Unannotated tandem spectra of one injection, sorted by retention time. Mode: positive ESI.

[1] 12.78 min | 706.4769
strong (>30%): 706.4776
medium (5-30%): 176.1348 206.1370 215.1474 351.2225 371.2339 380.2498 389.2477 409.2686 429.2766 438.2832 447.2882 467.2999 495.2595 496.3266 563.5002 679.4473
weak (<5%): 409.7657

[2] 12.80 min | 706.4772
strong (>30%): 706.4799
medium (5-30%): 157.1020 186.1202 244.1628 313.1938 390.2522 409.2662 438.2856 447.2836 467.2999 487.3168 496.3286 505.3257 554.3665 563.4993 564.5031 583.3813 679.4493

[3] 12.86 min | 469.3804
strong (>30%): 469.3841
medium (5-30%): 86.0947 123.0729 153.0253 170.9970 174.9864 185.0046 199.0108 203.0267 246.0776 301.2007 302.2075 333.1942 339.1787 347.2130 380.3044 422.2586 466.5179

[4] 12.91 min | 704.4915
strong (>30%): 117.0928 175.1321 233.1732 291.2203 313.1960 351.2222 380.2402 438.2819 447.2935 448.2811 467.3130 496.3334 505.3262 554.8655 563.4935 621.4037 621.4213 679.4555

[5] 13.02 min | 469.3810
strong (>30%): 469.3849
medium (5-30%): 140.0720 174.0148 199.0247 203.0322 205.0054 205.1193 243.9369 247.0607 264.1297 287.1764 303.2228 349.3127 355.2671 379.2122 435.9529 466.5341 467.5344

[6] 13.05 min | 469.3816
strong (>30%): 469.3808
medium (5-30%): 147.0169 165.0913 185.0099 186.0089 187.0106 217.9891 239.0964 260.0878 289.2483 327.2199 339.1745 340.1895 356.1631 359.1723 385.1497 425.3356 467.5374

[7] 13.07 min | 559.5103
strong (>30%): 557.4398 559.5135
medium (5-30%): 146.9132 148.9804 157.0968 173.0982 177.0723 181.9565 204.0644 231.0690 239.1270 260.0396 303.2227 307.1964 327.2239 337.0912 373.2313 375.2702

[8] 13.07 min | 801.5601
strong (>30%): 157.0943 215.1416 233.1715 380.2362 409.2575 437.2861 453.1010 496.3224 496.8248 497.3435 536.2749 554.3702 583.3798 641.4304 698.9758 728.9935 737.4899 799.4747

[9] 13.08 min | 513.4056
strong (>30%): 513.4055
medium (5-30%): 136.0511 138.0524 146.9108 154.9764 162.0533 184.1618 201.1277 213.1271 256.2549 313.1465 327.2305 329.2292 333.2556 343.2089 431.0692 451.1779 510.4884

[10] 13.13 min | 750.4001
strong (>30%): 709.3715 710.3782 711.3743
medium (5-30%): 247.2012 255.0697 291.2352 327.2207 337.1971 343.2199 369.3638 371.2151 373.2337 429.0824 640.9292 710.9315 712.3819 725.8629
weak (<5%): 396.2447

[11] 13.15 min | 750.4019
strong (>30%): 709.3733 710.3779 711.3723
medium (5-30%): 343.2203 373.2361 693.3472 710.4426 712.3743 713.3669
weak (<5%): 235.1387 327.2283 377.1132

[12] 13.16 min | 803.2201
strong (>30%): 158.1300 380.2386 409.2636 409.3573 438.2855 445.2780 447.2894 496.3233 496.8274 554.3615 567.0810 737.5051 796.5447 799.4633 803.2185
medium (5-30%): 117.0920 380.7387 421.2215

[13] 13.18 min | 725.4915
strong (>30%): 685.4254 686.4353 725.4876
medium (5-30%): 99.0824 108.0855 157.1017 164.0065 247.8327 328.2271 343.2144 351.2191 380.7396 384.1553 409.2732 622.4222 661.4662 679.4479 723.4306

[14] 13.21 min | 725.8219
strong (>30%): 467.2995 685.4273 725.8285
medium (5-30%): 157.1061 327.2232 331.0349 373.2250 380.7435 389.2524 409.7633 438.7815 447.2875 495.3108 496.3220 525.3207 669.9438 682.3017 686.4287

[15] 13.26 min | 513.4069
strong (>30%): 513.4080
medium (5-30%): 146.9131 183.0735 212.1067 228.2343 241.0332 255.0504 284.2742 311.1375 311.2847 321.2316 327.2257 329.0702 334.8138 344.8279 345.1971 383.7774 453.3334

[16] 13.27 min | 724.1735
strong (>30%): 115.0744 117.0854 157.1101 233.1675 351.2150 380.2398 380.7523 389.2512 409.2513 438.2807 438.7914 447.2851 467.3098 467.7968 554.3616 679.4456 685.4270 686.4407

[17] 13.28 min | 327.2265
strong (>30%): 327.2272
medium (5-30%): 116.9756 128.9635 174.8598 192.8718 193.8786 202.8558 204.8644 210.8814 215.8889 216.8925 220.8663 230.8650 233.8967 238.8734 243.8796 261.8867 325.2154

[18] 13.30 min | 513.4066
strong (>30%): 513.4071
medium (5-30%): 88.0737 102.0832 129.0692 147.1275 181.9563 228.2192 256.2581 257.2899 274.2682 284.2627 301.9153 315.1859 329.2215 343.2245 345.1892 415.1723 470.3380

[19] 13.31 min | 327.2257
strong (>30%): 327.2267
medium (5-30%): 103.1302 115.9655 116.9686 157.1065 174.8625 215.8832 217.8856 220.8713 221.8727 230.8602 233.8957 240.8696 241.1905 245.0211 246.9009 253.9046 325.2142

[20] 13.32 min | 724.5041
strong (>30%): 371.2324 389.2468 409.2585 447.2886 496.3270 496.8221 505.3298 525.3411 554.3804 679.4573 683.4543 685.4325 686.4306
medium (5-30%): 380.2355 438.2814 467.8093 563.3690 583.3861

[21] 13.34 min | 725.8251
strong (>30%): 725.8201
medium (5-30%): 115.0744 313.1952 380.2458 389.2475 409.2567 438.2834 447.2907 467.3057 496.8180 505.3334 525.3474 525.8472 574.8758 583.8784 621.4132 679.4404 685.4248

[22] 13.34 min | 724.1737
strong (>30%): 117.0911 273.1756 342.2161 371.2419 380.2541 389.2505 409.2702 438.2784 447.2836 467.2935 467.8000 496.3299 505.3309 563.3837 621.4102 622.4392 685.4373 686.4312

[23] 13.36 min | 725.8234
strong (>30%): 725.8224
medium (5-30%): 186.1277 215.1491 380.2383 389.2491 409.2606 438.2829 438.7942 447.2845 467.3048 467.7991 496.3225 503.3125 505.3268 525.3389 554.3621 621.4114 685.4171

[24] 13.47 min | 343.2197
strong (>30%): 343.2195
medium (5-30%): 130.0714 148.1080 174.9912 176.0674 179.0427 181.1260 193.1237 213.0803 225.1635 229.1118 241.0732 241.1472 255.1327 282.1920 299.1551 300.1942 341.2101

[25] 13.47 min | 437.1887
strong (>30%): 437.1873
medium (5-30%): 140.0679 149.0190 156.9795 158.9706 163.0363 180.1349 181.0511 187.0319 227.0555 243.0648 255.1200 301.1731 301.2007 345.2743 351.2204 363.1436 435.3166

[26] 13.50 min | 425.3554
strong (>30%): 425.3546
medium (5-30%): 118.9684 123.0770 132.9940 140.9893 148.0427 157.0124 157.0337 170.9949 171.1240 172.9905 173.0105 175.9840 176.9818 189.0065 203.0205 284.1389 341.1954

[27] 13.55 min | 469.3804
strong (>30%): 469.3806
medium (5-30%): 135.0489 141.0342 169.0785 177.0932 199.0069 201.1189 203.0149 241.0547 242.0557 315.1874 321.2493 339.1825 341.2126 351.0901 403.2785 427.1569 466.5247

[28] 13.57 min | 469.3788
strong (>30%): 469.3781
medium (5-30%): 137.0288 140.0682 156.0048 165.0218 174.0160 233.2007 249.1234 268.0557 298.3409 343.2104 356.2524 390.1310 407.1115 421.2167 422.2669 441.2055 467.5202

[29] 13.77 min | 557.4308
strong (>30%): 557.4326
medium (5-30%): 172.1494 174.0142 180.0626 218.0770 228.9641 233.1852 235.9219 255.0403 319.2248 331.8771 343.0540 361.1836 373.2181 389.1760 460.2229 511.9610 541.2562

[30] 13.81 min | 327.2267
strong (>30%): 327.2253
medium (5-30%): 149.0286 174.8597 192.8709 202.8680 210.8802 215.8865 217.8797 220.8695 224.8563 228.8940 230.8663 233.9009 233.9266 234.8964 235.8937 240.8764 245.8976

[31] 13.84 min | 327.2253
strong (>30%): 327.2274
medium (5-30%): 114.9847 117.0701 118.9738 126.9684 211.8844 212.8767 215.8890 220.8680 221.8647 230.8646 231.8638 232.8515 233.8943 235.8952 243.8876 245.8788 325.2058

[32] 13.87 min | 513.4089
strong (>30%): 513.4059
medium (5-30%): 101.0694 157.1039 170.8665 181.9534 184.9877 185.9813 211.0973 256.2652 283.2593 299.2168 307.8255 321.2311 343.2155 365.0245 443.1355 445.1636 511.6646

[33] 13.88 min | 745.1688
strong (>30%): 525.8472 745.1683
medium (5-30%): 87.0803 99.0790 100.0846 157.1039 195.0087 228.8079 302.2190 343.2136 389.2388 409.7711 438.2933 467.3038 496.3218 583.8973 591.8832 621.3997

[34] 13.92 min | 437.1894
strong (>30%): 301.1429 437.1883
medium (5-30%): 98.0647 107.9694 111.0482 115.0808 127.0268 143.1144 219.1142 242.2815 277.1330 302.2021 303.1210 310.1039 325.2081 331.7148 364.3568 435.3153

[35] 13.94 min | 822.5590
strong (>30%): 342.2120 380.2399 437.1857 438.2784 448.2974 822.5656
medium (5-30%): 87.0452 284.8027 380.0790 389.2477 409.2557 497.3252 563.3704 612.9128 744.8239 745.1766 795.5271 815.0338

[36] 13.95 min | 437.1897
strong (>30%): 437.1900
medium (5-30%): 123.0087 147.1156 149.0264 184.9934 187.1109 213.0805 229.1645 250.0688 266.1749 270.3127 273.0872 299.1313 303.1163 337.1748 394.2961 397.1786 435.3290

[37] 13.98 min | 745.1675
strong (>30%): 745.1702
medium (5-30%): 97.0654 108.0876 175.1297 195.0007 351.2186 380.2458 400.2546 409.7591 437.2753 438.2848 447.2931 448.2845 525.3498 525.8474 554.3740 679.4547 715.2282

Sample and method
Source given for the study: environmental samples
Mass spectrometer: maXis
Preparation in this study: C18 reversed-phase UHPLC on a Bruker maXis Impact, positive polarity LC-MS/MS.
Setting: cave
Material: bacterial isolate
Dataset: Cave Bacteria Metabolic Profiling
Tags: Cave Bacteria
MassIVE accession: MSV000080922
